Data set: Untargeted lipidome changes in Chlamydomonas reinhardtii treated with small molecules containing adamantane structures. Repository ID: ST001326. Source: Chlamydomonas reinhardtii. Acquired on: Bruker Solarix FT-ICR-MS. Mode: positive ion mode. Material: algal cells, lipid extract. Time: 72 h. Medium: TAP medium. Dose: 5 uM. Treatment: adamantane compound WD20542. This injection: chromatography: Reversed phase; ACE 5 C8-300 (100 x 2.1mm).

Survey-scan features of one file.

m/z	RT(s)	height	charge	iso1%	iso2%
930.442	1744	2.4e6	-	-	-
1932.054	1745	5.0e6	-	-	-
764.614	1745	4.2e6	-	-	-
763.648	1745	2.5e6	-	-	-
368.246	1745	5.0e6	-	-	-
184.141	1745	3.2e6	-	-	-
710.543	1746	7.9e6	-	-	-
245.515	1746	4.0e6	-	-	-
1447.044	1746	1.9e6	-	-	-
1940.419	1747	4.5e6	-	-	-
645.927	1747	2.0e6	-	-	-
711.546	1748	3.9e6	-	-	-
245.853	1749	2.0e6	-	-	-
1932.087	1750	5.1e6	-	-	-
368.827	1750	3.4e6	-	-	-
736.685	1751	7.8e6	-	-	-
736.330	1751	4.8e6	-	-	-
368.348	1751	3.3e6	-	-	-
954.840	1751	2.2e6	-	-	-
736.271	1751	2.2e6	-	-	-
245.556	1751	5.7e6	-	-	-
1471.964	1751	3.2e6	1	94	-
739.495	1751	2.8e6	-	-	-
1944.664	1753	2.8e6	-	-	-
1923.802	1753	3.0e6	-	-	-
1403.129	1753	2.6e6	-	-	-
184.154	1754	7.4e6	-	-	-
871.543	1754	2.0e6	-	-	-
1940.452	1755	4.5e6	-	-	-
736.333	1755	3.9e6	-	-	-
736.766	1755	2.5e6	-	-	-
381.303	1756	3.6e6	-	-	-
1404.134	1756	2.2e6	-	-	-
368.270	1757	5.8e6	2	37	-
1936.282	1757	5.7e6	-	-	-
245.520	1757	4.9e6	-	-	-
711.541	1757	4.1e6	1	30	-
184.153	1758	4.5e6	-	-	-
931.609	1758	2.7e6	-	-	-
1471.935	1760	2.0e6	-	-	-
245.521	1761	3.7e6	-	-	-
184.154	1762	4.2e6	-	-	-
184.146	1763	7.6e6	-	-	-
368.270	1764	4.3e6	-	-	-
645.863	1764	2.0e6	-	-	-
736.705	1765	2.8e6	-	-	-
822.671	1767	3.9e6	-	-	-
1405.142	1767	1.9e6	1	77	-
368.268	1768	3.8e6	-	-	-
758.461	1768	2.1e6	1	57	-
1927.918	1769	4.1e6	-	-	-
711.542	1770	3.3e6	1	33	-
645.135	1771	2.0e6	-	-	-
646.064	1771	1.9e6	-	-	-
1932.072	1771	5.1e6	-	-	-
245.872	1771	1.9e6	-	-	-
645.555	1773	2.6e6	-	-	-
368.325	1775	5.1e6	-	-	-
735.557	1776	2.5e6	-	-	-
930.520	1777	2.1e6	-	-	-
645.676	1777	2.7e6	-	-	-
784.561	1777	2.3e6	1	49	-
1248.765	1778	2.0e6	1	39	-
368.302	1779	5.5e6	-	-	-
710.547	1779	7.4e6	1	48	-
1923.793	1779	2.9e6	-	-	-
794.635	1780	5.8e6	-	-	-
1927.957	1780	4.1e6	-	-	-
381.298	1781	2.0e6	-	-	-
645.602	1782	2.5e6	-	-	-
368.258	1782	2.3e6	-	-	-
645.127	1782	1.9e6	-	-	-
184.146	1783	4.5e6	-	-	-
645.588	1783	2.1e6	-	-	-
1936.294	1783	5.8e6	-	-	-
645.561	1785	2.8e6	-	-	-
646.026	1785	2.1e6	-	-	-
645.096	1785	2.1e6	-	-	-
368.326	1786	4.5e6	-	-	-
645.637	1787	2.3e6	-	-	-
788.596	1787	2.8e6	-	-	-
764.603	1789	3.3e6	-	-	-
1927.990	1789	4.1e6	-	-	-
1923.845	1789	2.7e6	-	-	-
1932.140	1790	5.1e6	-	-	-
711.534	1790	2.7e6	1	34	-
1944.726	1791	2.8e6	-	-	-
368.269	1792	2.7e6	-	-	-
794.590	1793	3.1e6	-	-	-
736.434	1793	7.9e6	-	-	-
1936.296	1793	5.7e6	-	-	-
794.615	1793	5.2e6	-	-	-
822.631	1793	2.8e6	-	-	-
1936.327	1794	5.6e6	-	-	-
795.638	1795	2.5e6	1	38	-
784.561	1797	2.2e6	-	-	-
764.577	1797	4.3e6	-	-	-
368.269	1797	2.6e6	-	-	-
735.561	1797	2.0e6	-	-	-
1923.827	1798	2.8e6	-	-	-
748.487	1798	2.2e6	-	-	-
795.593	1800	2.1e6	-	-	-
736.465	1801	5.3e6	-	-	-
795.615	1801	2.7e6	-	-	-
1940.493	1801	4.7e6	-	-	-
758.537	1803	3.2e6	-	-	-
368.269	1803	2.3e6	-	-	-
822.655	1803	2.3e6	-	-	-
245.539	1803	2.2e6	-	-	-
735.540	1803	2.0e6	-	-	-
1944.698	1804	2.9e6	-	-	-
739.562	1805	3.0e6	-	-	-
710.555	1806	7.0e6	-	-	-
821.627	1807	4.6e6	-	-	-
645.375	1807	2.9e6	-	-	-
822.674	1808	1.9e6	-	-	-
645.339	1808	2.0e6	-	-	-
1188.027	1814	3.1e6	1	47	-
739.561	1816	2.3e6	-	-	-
644.983	1816	2.3e6	-	-	-
734.536	1816	3.8e6	-	-	-
645.448	1817	3.0e6	-	-	-
645.954	1821	2.1e6	-	-	-
645.489	1822	2.7e6	-	-	-
645.024	1822	2.0e6	-	-	-
1927.989	1826	4.0e6	-	-	-
645.255	1826	2.5e6	-	-	-
735.539	1827	2.0e6	-	-	-
1932.114	1828	4.9e6	-	-	-
1923.804	1829	2.9e6	-	-	-
802.604	1830	2.9e6	-	-	-
794.629	1831	2.6e6	-	-	-
1944.674	1832	2.8e6	-	-	-
763.677	1832	2.2e6	-	-	-
645.325	1834	2.6e6	-	-	-
738.558	1835	7.9e6	-	-	-
738.575	1836	7.7e6	-	-	-
750.567	1836	1.9e6	-	-	-
794.610	1838	2.3e6	-	-	-
821.623	1840	2.0e6	-	-	-
735.558	1844	2.0e6	-	-	-
645.252	1846	2.8e6	-	-	-
645.721	1846	2.2e6	-	-	-
748.485	1847	1.9e6	-	-	-
738.556	1850	6.2e6	-	-	-
803.610	1851	2.4e6	-	-	-
764.546	1851	2.1e6	-	-	-
802.556	1852	2.4e6	-	-	-
645.360	1853	2.5e6	-	-	-
803.610	1854	2.5e6	1	36	-
750.586	1854	2.3e6	-	-	-
724.569	1855	2.2e6	-	-	-
802.576	1856	2.7e6	1	65	-
1944.739	1856	2.9e6	-	-	-
645.406	1856	2.8e6	-	-	-
645.350	1857	2.7e6	-	-	-
750.569	1858	2.2e6	-	-	-
724.544	1860	1.9e6	-	-	-
645.371	1862	2.5e6	-	-	-
1923.866	1864	3.0e6	-	-	-
724.543	1866	2.6e6	-	-	-
646.394	1867	2.0e6	-	-	-
750.583	1868	2.3e6	-	-	-
738.557	1869	4.6e6	-	-	-
763.585	1870	6.4e6	-	-	-
764.499	1875	2.0e6	-	-	-
802.573	1877	3.5e6	-	-	-
724.543	1877	2.4e6	1	57	-
764.549	1878	2.4e6	-	-	-
763.583	1880	6.0e6	-	-	-
645.472	1882	1.9e6	-	-	-
1932.161	1882	5.2e6	-	-	-
1940.532	1882	4.6e6	-	-	-
1928.004	1882	4.4e6	-	-	-
1936.336	1884	5.9e6	-	-	-
750.568	1884	3.3e6	-	-	-
645.849	1884	2.3e6	-	-	-
1923.898	1885	2.8e6	-	-	-
738.556	1886	3.7e6	-	-	-
645.897	1888	2.6e6	-	-	-
1936.363	1890	5.7e6	-	-	-
734.550	1890	2.9e6	-	-	-
764.605	1890	2.5e6	-	-	-
802.603	1891	5.8e6	-	-	-
802.631	1891	3.9e6	-	-	-
750.582	1891	3.3e6	-	-	-
645.941	1892	1.9e6	-	-	-
1923.893	1896	2.9e6	-	-	-
1944.769	1897	2.8e6	-	-	-
802.511	1898	3.6e6	-	-	-
750.543	1900	2.1e6	-	-	-
763.577	1902	4.9e6	1	45	-
1927.994	1902	4.0e6	-	-	-
1936.324	1904	5.7e6	-	-	-
725.570	1904	2.0e6	-	-	-
802.630	1905	4.2e6	-	-	-
645.782	1907	1.9e6	-	-	-
763.581	1908	4.4e6	-	-	-
1923.878	1909	2.8e6	-	-	-
803.634	1911	2.4e6	-	-	-
